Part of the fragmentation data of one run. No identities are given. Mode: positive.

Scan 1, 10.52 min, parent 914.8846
577.517:10 589.517:27 591.534:15 601.518:9 603.535:57 615.533:100 617.550:14 629.550:23 641.548:9 897.790:29

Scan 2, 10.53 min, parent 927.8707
271.243:9 289.253:13 339.290:18 340.294:11 603.533:74 604.537:100 627.534:42 628.537:67 892.783:10 910.792:43

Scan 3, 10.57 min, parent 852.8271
550.492:7 551.499:25 552.505:54 553.509:56 577.518:25 578.522:83 579.525:100 580.538:6 581.541:6 607.557:4

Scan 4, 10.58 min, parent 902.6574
265.251:8 339.288:9 575.502:9 577.517:9 603.530:100 604.575:13 604.948:9 605.324:27 631.565:9 885.787:35

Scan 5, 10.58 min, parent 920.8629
88.113:12 577.520:3 578.522:4 603.532:3 604.534:1 604.560:1 860.768:2 885.802:1 902.798:1 920.857:100

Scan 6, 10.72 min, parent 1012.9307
88.113:4 102.093:1 102.128:14 603.541:1 655.570:1 1012.918:100

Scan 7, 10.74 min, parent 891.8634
578.523:16 590.522:17 591.534:56 592.537:100 603.534:25 604.538:50 605.549:10 606.553:19 617.550:9 618.554:19

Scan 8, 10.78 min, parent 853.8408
551.502:37 552.506:64 579.534:49 580.538:100 608.568:5

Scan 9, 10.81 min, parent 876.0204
575.503:42 576.501:100 577.517:54 578.512:7 602.521:11 603.534:37 604.536:49 605.542:6 619.567:3 858.763:9

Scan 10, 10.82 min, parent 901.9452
576.499:7 577.515:16 578.521:21 601.518:18 602.523:32 603.535:100 604.539:20 628.543:6 630.546:4 884.773:13

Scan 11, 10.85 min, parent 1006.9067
339.289:11 627.534:18 629.550:57 631.564:15 655.565:55 679.562:12 681.580:37 683.596:63 707.597:69 989.853:100

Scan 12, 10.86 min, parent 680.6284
147.116:4 215.180:3 369.350:100 381.345:12 495.264:6 551.326:7 607.389:16 663.452:45 663.618:3 680.638:29

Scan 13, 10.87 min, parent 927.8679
339.289:9 340.292:6 602.521:7 603.535:45 604.535:100 627.530:21 628.529:56 629.543:6 630.545:8 910.794:29

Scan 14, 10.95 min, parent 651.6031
81.071:2 189.165:2 243.212:3 257.223:2 349.307:2 363.324:16 369.353:31 375.322:3 649.523:2 651.605:100

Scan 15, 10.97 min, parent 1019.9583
369.349:100 603.538:8 655.574:5 681.592:5 709.617:14 737.677:7 937.819:48 961.838:6 991.860:10 1008.893:8

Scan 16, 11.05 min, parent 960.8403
603.534:27 604.537:62 605.541:59 632.569:42 633.573:43 659.595:47 660.599:98 661.602:100 689.636:26 943.859:33

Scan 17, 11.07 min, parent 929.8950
578.522:9 603.531:33 604.538:53 605.544:6 606.553:15 629.547:48 630.554:100 631.560:6 656.569:8 912.805:22

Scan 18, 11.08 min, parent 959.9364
576.507:32 603.533:44 604.538:60 631.566:26 632.569:45 659.596:69 660.599:100 686.616:24 688.631:46 942.857:34

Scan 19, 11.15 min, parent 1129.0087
547.473:6 549.486:5 573.482:10 575.501:16 577.519:12 601.519:6 603.535:13 829.731:19 855.742:11 1129.010:100

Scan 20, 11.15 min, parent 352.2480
74.098:100 335.220:2 352.251:52

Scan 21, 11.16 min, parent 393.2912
121.030:6 149.024:100 150.026:88 151.030:52 167.033:13 168.036:19 169.041:9 262.147:5 281.166:11 393.294:80

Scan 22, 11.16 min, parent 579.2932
301.141:100 579.291:18

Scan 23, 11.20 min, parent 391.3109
71.087:3 113.133:2 149.023:100 167.033:13 261.149:2 279.159:9

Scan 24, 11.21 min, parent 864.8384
549.483:12 563.502:14 564.505:9 565.523:59 565.577:9 577.517:41 591.552:100 593.590:36 619.602:17 847.801:9

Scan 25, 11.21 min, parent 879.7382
577.520:44 578.515:100 579.530:69 580.534:93 603.520:7 604.524:7 605.545:51 606.549:85 862.798:10 879.736:26

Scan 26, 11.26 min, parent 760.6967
184.072:100 301.291:3 369.351:82 383.366:18 743.661:4 743.687:3 758.115:3 760.690:38

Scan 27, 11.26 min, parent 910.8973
524.475:28 580.537:41 581.537:32 607.562:28 608.562:87 609.570:100 636.596:78 637.600:95 664.631:25 665.633:40

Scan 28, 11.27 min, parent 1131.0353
547.470:2 549.486:11 575.496:24 577.514:25 601.516:2 603.531:16 831.736:10 857.759:11 1113.992:6 1131.019:100

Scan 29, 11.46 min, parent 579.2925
301.141:100 579.294:17

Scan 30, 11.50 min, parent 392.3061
57.072:2 71.088:3 113.133:2 149.023:100 150.026:51 167.033:13 168.037:6 262.152:3 279.159:5 280.161:7

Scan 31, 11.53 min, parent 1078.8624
695.588:1 701.641:1 779.695:2 993.873:34 996.879:3 996.908:2 1019.898:3 1020.894:42 1061.942:5 1078.858:100

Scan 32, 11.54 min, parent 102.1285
53.004:1 57.073:2 58.067:11 59.901:1 60.047:41 60.084:34 72.083:2 74.098:6 84.082:1 102.129:100

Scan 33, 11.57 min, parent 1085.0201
88.113:8 603.537:1 1024.871:1 1068.154:1 1085.011:100

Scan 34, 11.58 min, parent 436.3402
88.113:10 149.023:38 167.032:17 217.052:12 261.035:24 377.129:44 391.288:48 395.110:8 419.331:17 436.342:100

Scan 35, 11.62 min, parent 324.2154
84.082:4 149.022:45 205.087:24 223.102:10 241.121:6 264.001:5 279.160:48 282.187:5 283.032:5 324.217:100

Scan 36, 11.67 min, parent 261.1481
98.975:100 99.986:16 139.996:59 140.964:13 158.990:73 159.023:21 159.990:28 166.095:28 201.077:70 220.069:16

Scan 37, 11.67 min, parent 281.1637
121.029:4 122.031:3 123.035:2 149.023:52 150.026:84 151.028:100 205.086:3 206.091:9 207.092:19 281.165:23

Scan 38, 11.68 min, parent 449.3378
59.063:55 102.126:1 171.148:1 171.160:1 388.984:2 389.062:2 449.338:100

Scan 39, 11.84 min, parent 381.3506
60.084:3 102.128:100 103.131:47 137.131:3 191.177:2 299.271:8 311.281:3 364.306:2 381.350:40

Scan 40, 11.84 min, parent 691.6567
301.141:24 413.265:89 691.659:100

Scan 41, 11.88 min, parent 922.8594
367.338:3 369.352:3 621.562:6 623.575:100 649.591:55 651.605:3 922.857:94

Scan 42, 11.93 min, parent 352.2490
74.098:100 251.142:2 269.157:2 352.248:56

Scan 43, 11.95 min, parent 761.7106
184.072:20 185.077:3 367.335:5 369.349:12 375.366:1 473.430:5 485.440:1 635.580:1 759.165:1 761.708:100

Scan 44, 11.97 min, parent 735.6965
184.071:3 259.242:2 287.274:2 301.287:1 367.357:3 369.352:25 447.422:6 473.430:1 595.536:1 735.698:100

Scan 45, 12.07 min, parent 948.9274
369.351:6 577.516:13 603.534:6 605.546:5 621.614:6 647.629:10 649.589:100 649.642:54 675.665:91 931.905:13

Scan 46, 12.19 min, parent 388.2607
101.062:8 111.044:19 129.054:55 147.065:12 241.181:23 259.184:16 259.202:5 371.223:24 371.316:100 388.257:26

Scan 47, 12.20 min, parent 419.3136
71.087:9 127.144:8 149.023:48 232.967:8 275.166:18 293.187:9 301.139:7 384.290:7 384.317:6 419.311:100

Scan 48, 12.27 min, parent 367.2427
88.113:100 89.116:35 322.307:3

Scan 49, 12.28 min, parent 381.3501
60.084:3 102.128:100 103.131:40 191.175:2 243.211:2 299.272:3 381.350:27

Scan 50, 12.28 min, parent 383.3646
203.182:2 301.140:100 301.287:6 313.292:3 383.366:37

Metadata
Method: positive mode QTOF lipidomics
Run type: pooled QC
Title: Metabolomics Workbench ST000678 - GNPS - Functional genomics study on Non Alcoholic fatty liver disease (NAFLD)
